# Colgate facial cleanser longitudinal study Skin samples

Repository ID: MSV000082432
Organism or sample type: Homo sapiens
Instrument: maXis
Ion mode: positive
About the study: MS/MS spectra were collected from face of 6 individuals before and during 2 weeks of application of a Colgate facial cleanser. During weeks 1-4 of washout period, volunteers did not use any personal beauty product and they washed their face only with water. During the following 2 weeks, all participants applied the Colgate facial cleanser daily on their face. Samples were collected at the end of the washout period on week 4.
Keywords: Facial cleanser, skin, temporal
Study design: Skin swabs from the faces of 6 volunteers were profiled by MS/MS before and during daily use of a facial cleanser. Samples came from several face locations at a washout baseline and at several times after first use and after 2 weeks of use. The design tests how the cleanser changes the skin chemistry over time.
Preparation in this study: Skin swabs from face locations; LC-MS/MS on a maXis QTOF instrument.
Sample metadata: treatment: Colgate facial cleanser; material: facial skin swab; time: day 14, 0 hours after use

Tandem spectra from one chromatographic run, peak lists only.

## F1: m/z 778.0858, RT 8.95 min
mz = [115.108,220.958,304.267,309.278,317.937,449.968,469.978,485.367,561.379,561.964,693.990,694.993,736.025,778.084]
int = [8,8,8,14,10,12,8,9,8,12,100,23,13,25]

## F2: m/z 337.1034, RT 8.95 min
mz = [97.099,136.117,175.110,184.168,185.143,195.206,241.241,267.216,273.258,279.156,291.269,321.323,335.299,337.100]
int = [39,49,29,30,28,31,23,30,29,28,37,45,39,100]

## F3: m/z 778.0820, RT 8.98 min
mz = [159.132,175.129,185.116,233.985,253.987,335.255,419.993,449.950,525.363,561.982,693.993,736.035,776.572,778.076]
int = [8,8,8,10,9,8,8,11,8,13,100,14,8,32]

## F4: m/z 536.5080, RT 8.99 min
mz = [113.064,198.911,262.254,263.236,269.269,280.260,281.270,282.284,283.282,298.265,518.480,519.510,533.374,536.503]
int = [13,10,9,20,9,51,26,16,11,16,12,10,9,100]

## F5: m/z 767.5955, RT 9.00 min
mz = [117.093,118.092,188.143,233.172,234.176,261.193,283.257,463.289,487.329,553.332,722.037,765.582,765.643,767.599]
int = [5,3,3,5,3,4,4,4,4,3,3,4,3,100]

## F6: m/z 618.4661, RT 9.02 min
mz = [99.081,115.075,115.112,117.092,173.154,174.158,175.133,176.138,231.197,233.176,234.180,291.221,349.260,407.302]
int = [9,15,84,100,80,17,75,7,13,62,6,14,13,8]

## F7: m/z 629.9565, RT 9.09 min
mz = [81.030,101.096,115.111,117.092,173.153,174.157,175.132,214.155,231.196,233.175,243.175,291.216,349.261,429.283]
int = [11,16,63,45,100,11,20,17,37,30,10,10,7,12]

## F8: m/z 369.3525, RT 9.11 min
mz = [97.063,147.117,150.141,159.115,177.126,217.202,241.177,243.206,267.997,284.999,288.291,354.069,367.374,369.355]
int = [22,29,22,31,27,31,22,19,12,17,19,21,23,100]

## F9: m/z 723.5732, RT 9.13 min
mz = [251.049,327.081,383.143,439.203,495.262,496.281,551.324,552.330,607.396,608.396,663.451,664.458,665.457,723.573]
int = [7,12,19,22,30,8,19,10,12,7,49,22,8,100]

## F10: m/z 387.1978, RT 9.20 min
mz = [197.223,294.129,338.355,341.192,385.279,387.198]
int = [7,15,12,19,8,100]

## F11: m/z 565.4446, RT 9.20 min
mz = [116.108,155.106,169.084,175.134,215.140,251.128,251.210,310.323,337.303,338.316,547.391,551.520,563.375,565.442]
int = [15,9,10,19,11,16,9,11,9,9,11,9,15,100]

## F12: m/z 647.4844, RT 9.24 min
mz = [101.096,115.111,116.116,117.090,173.152,174.154,175.132,176.136,231.195,233.174,234.177,291.216,349.257,407.299]
int = [13,82,8,100,93,11,92,9,21,50,10,21,14,8]

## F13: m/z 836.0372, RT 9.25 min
mz = [115.113,161.115,173.154,174.153,215.156,272.201,283.275,349.263,357.287,431.940,564.979,808.005,832.624,836.028]
int = [52,36,46,42,37,29,47,36,34,30,35,46,52,100]

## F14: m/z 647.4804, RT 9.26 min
mz = [101.097,115.076,115.111,117.091,173.153,174.156,175.132,176.137,231.197,233.175,234.179,291.216,349.258,407.302]
int = [10,12,60,100,92,9,72,10,18,49,7,23,14,11]

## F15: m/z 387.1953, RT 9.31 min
mz = [96.090,97.065,245.148,255.155,341.199,355.045,385.176,385.269,385.303]
int = [66,18,40,12,100,43,39,56,89]

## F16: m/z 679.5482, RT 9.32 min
mz = [115.115,117.090,124.086,173.154,179.139,203.165,231.197,233.176,235.180,255.227,349.262,662.513,677.404,679.547]
int = [23,23,5,30,5,5,8,9,6,7,10,5,13,100]

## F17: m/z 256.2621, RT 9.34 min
mz = [127.112,203.105,237.103,238.252,240.232]
int = [79,79,100,74,71]

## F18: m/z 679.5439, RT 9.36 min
mz = [101.094,115.076,115.110,117.091,173.153,174.156,175.134,231.196,233.173,255.232,291.213,349.252,677.408,679.547]
int = [10,15,40,57,48,8,42,12,33,9,8,8,11,100]

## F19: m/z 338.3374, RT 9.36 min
mz = [109.094,111.125,125.101,170.153,188.932,219.205,256.258,261.256,274.887,297.079,322.313,338.340]
int = [3,20,20,20,5,18,7,7,20,15,11,100]

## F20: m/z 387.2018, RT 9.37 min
mz = [109.064,187.154,211.129,224.147,225.040,253.101,269.149,271.111,273.224,304.314,309.182,385.217,385.358,387.201]
int = [24,18,28,12,17,13,16,12,24,13,19,12,27,100]

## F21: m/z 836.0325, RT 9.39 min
mz = [117.093,157.124,173.151,265.165,281.240,283.260,295.259,307.267,309.282,310.279,379.327,656.031,808.013,836.043]
int = [30,43,47,30,33,27,30,50,31,43,26,24,86,100]

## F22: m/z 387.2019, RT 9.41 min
mz = [95.095,109.099,121.064,149.135,169.115,222.158,306.867,339.345,342.204,344.076,367.345,385.166,385.262,385.342]
int = [15,18,20,19,13,11,19,18,27,13,23,15,28,100]

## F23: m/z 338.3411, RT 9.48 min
mz = [109.101,139.114,170.155,173.076,173.967,198.175,233.117,282.274,293.329,303.315,321.309]
int = [77,55,100,73,19,39,39,51,89,77,65]

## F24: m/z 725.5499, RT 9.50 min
mz = [99.079,101.092,117.095,173.153,282.256,307.265,336.269,372.260,378.220,439.194,495.249,495.277,496.281,725.555]
int = [4,5,4,6,5,6,4,4,4,4,4,5,6,100]

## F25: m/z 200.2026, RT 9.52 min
mz = [172.997,200.199]
int = [22,100]

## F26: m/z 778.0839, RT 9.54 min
mz = [216.959,225.942,274.270,296.255,297.927,309.275,317.957,327.976,429.958,449.955,561.978,694.002,736.034,778.090]
int = [13,15,15,17,16,49,13,15,24,23,21,100,51,20]

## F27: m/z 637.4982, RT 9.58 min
mz = [169.093,227.198,233.223,242.829,255.217,283.233,299.092,321.129,328.290,453.282,495.327,635.363,635.518,637.498]
int = [1,1,1,1,1,1,1,1,2,1,1,1,20,100]

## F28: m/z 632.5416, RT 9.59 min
mz = [89.057,97.099,121.101,151.143,219.206,253.145,273.204,273.245,281.246,282.257,283.254,284.278,291.229,632.547]
int = [11,15,15,9,8,12,9,10,100,11,9,12,10,34]

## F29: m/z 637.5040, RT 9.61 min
mz = [118.084,212.092,249.022,255.231,258.148,276.211,307.263,311.311,354.351,366.176,383.307,581.423,635.520,637.500]
int = [2,2,2,2,2,2,3,2,2,2,2,2,26,100]

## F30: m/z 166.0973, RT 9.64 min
mz = [124.061,125.069,166.100]
int = [28,34,100]

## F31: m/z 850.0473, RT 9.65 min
mz = [115.112,117.093,173.151,175.133,191.165,231.196,233.178,291.216,299.929,407.301,675.984,808.001,808.998,850.046]
int = [19,14,46,17,6,18,20,16,10,6,7,100,18,50]

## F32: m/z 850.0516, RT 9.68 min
mz = [115.110,117.091,173.154,175.135,231.195,233.175,245.940,248.920,291.216,431.941,675.976,808.000,809.005,850.049]
int = [8,6,31,10,6,9,8,5,5,5,16,100,17,49]

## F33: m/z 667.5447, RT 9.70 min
mz = [115.072,133.087,166.084,256.853,266.999,269.244,363.195,388.208,439.200,495.270,552.328,607.383,608.368,667.544]
int = [10,10,13,11,11,16,11,12,32,15,13,32,10,100]

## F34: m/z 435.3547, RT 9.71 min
mz = [98.986,99.082,116.994,177.123,195.072,199.172,205.111,262.044,293.167,346.116,374.208,389.055,433.254]
int = [100,14,10,17,10,11,5,10,8,12,5,6,7]

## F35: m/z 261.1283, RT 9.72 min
mz = [87.040,116.968,140.979,165.086,183.088,203.142,215.890,233.890,252.993,261.128]
int = [22,19,6,33,9,27,13,20,4,100]

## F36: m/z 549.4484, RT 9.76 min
mz = [124.084,156.104,235.205,250.264,252.274,262.247,282.274,297.280,298.334,307.040,383.130,532.496,533.501,549.445]
int = [8,8,8,8,11,10,8,7,7,7,7,11,13,100]

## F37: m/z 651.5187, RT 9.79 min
mz = [101.066,173.153,242.222,263.161,311.144,325.158,334.280,411.320,479.920,503.118,618.476,621.438,649.520,651.516]
int = [6,6,6,8,5,8,10,6,6,6,7,6,8,100]

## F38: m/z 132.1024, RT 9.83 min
mz = [121.965]
int = [100]

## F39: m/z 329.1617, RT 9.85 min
mz = [163.145,233.026,264.894,270.280,271.177,275.260,283.145,311.190,326.345,326.373,327.109,327.174,327.237,329.157]
int = [7,9,8,10,6,6,5,6,6,6,8,7,6,100]

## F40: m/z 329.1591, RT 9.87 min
mz = [133.083,162.901,269.294,271.275,275.156,311.223,327.169,329.161]
int = [19,13,8,6,3,15,19,100]

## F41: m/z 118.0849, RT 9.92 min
mz = [80.939,90.932,98.949,108.940,118.088]
int = [54,9,100,16,81]

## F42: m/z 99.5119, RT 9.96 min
mz = [88.004,92.942,94.933,97.006,98.008]
int = [100,16,34,37,51]

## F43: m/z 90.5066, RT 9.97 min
mz = [87.005]
int = [100]

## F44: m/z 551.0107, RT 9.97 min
mz = [95.009,115.960,117.958,119.954,175.988,229.924,247.937,321.933,411.939,433.936,518.503,527.003,528.001,539.513]
int = [57,43,50,100,38,36,31,32,28,38,32,43,85,29]

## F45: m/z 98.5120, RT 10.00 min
mz = [77.999,87.006,88.997,96.008,97.005]
int = [28,100,30,40,29]
